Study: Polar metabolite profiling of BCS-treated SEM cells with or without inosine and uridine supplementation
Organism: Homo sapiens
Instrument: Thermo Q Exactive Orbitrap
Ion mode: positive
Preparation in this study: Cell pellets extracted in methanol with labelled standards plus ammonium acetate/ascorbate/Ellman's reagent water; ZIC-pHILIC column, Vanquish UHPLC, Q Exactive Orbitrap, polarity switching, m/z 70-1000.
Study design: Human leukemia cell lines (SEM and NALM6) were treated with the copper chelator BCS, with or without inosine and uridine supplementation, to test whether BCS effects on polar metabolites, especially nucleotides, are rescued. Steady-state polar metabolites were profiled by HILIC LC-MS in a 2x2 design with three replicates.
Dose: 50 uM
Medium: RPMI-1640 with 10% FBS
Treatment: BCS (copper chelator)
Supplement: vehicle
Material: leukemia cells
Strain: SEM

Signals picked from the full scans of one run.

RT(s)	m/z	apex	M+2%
611	291.129	1.6e6	-
611	239.066	1.6e6	-
611	322.076	1.5e6	-
611	249.108	1.5e6	-
611	277.103	1.5e6	-
611	275.087	1.4e6	-
611	296.097	1.3e6	-
611	303.082	1.2e6	-
611	232.081	1.2e6	-
611	365.082	1.2e6	-
611	132.066	1.1e6	-
611	505.069	1.1e6	-
611	258.110	9.4e5	-
611	260.076	9.0e5	-
611	324.092	8.8e5	-
612	136.062	2.4e6	-
614	737.993	2.1e6	19
616	529.971	4.1e6	16
616	570.998	1.9e6	17
617	508.003	1.7e7	3
619	382.078	2.9e6	4
622	177.051	5.5e7	1
622	134.045	5.0e7	1
622	159.040	8.6e6	1
622	88.039	3.3e6	-
622	116.034	2.2e6	-
622	353.093	1.5e6	-
622	131.045	1.1e6	-
622	74.024	1.1e6	-
624	199.033	9.9e6	-
626	362.119	1.8e6	-
632	277.103	1.5e6	-
636	305.098	4.4e6	2
636	327.079	2.2e6	-
637	242.642	1.6e6	-
643	442.063	1.3e6	-
644	231.011	4.7e6	1
662	156.077	1.1e6	-
665	262.050	1.5e6	-
672	428.083	2.1e6	5
672	410.073	9.1e5	-
676	201.039	1.6e6	-
684	384.077	1.1e6	-
688	484.976	1.3e6	4
691	156.077	1.5e6	-
701	165.088	2.3e6	-
704	361.039	1.1e6	-
707	400.089	1.1e6	-
709	306.093	1.4e7	2
709	263.087	3.4e6	2
710	328.075	3.8e6	2
717	402.087	1.0e6	-
739	116.071	1.0e6	-
740	133.097	1.5e6	-
745	156.077	3.2e6	-
747	165.088	4.6e6	-
748	156.077	3.3e6	-
753	523.998	1.0e6	-
758	165.088	4.8e6	-
761	366.066	1.4e6	3
788	322.076	7.7e6	3
788	360.032	1.6e6	-
788	665.128	1.0e6	7
789	344.058	8.9e6	2
801	165.088	5.5e6	-
802	156.077	4.0e6	-
804	147.113	1.8e6	-
806	155.127	4.0e6	-
806	137.103	2.2e6	-
807	130.086	1.7e6	-
811	165.088	5.5e6	-
841	175.119	8.4e7	-
841	176.116	1.2e6	-
846	185.127	2.2e7	-
846	124.087	1.5e6	-
846	184.124	9.1e5	-
895	171.149	1.4e6	-
905	156.077	3.0e6	-
910	165.088	3.9e6	-
945	165.088	3.0e6	-
952	156.077	2.0e6	-
964	171.149	1.4e6	-
981	165.088	2.3e6	-
983	171.149	1.4e6	-
987	165.088	2.0e6	-
1016	146.165	1.3e6	-
1034	146.165	1.5e6	-
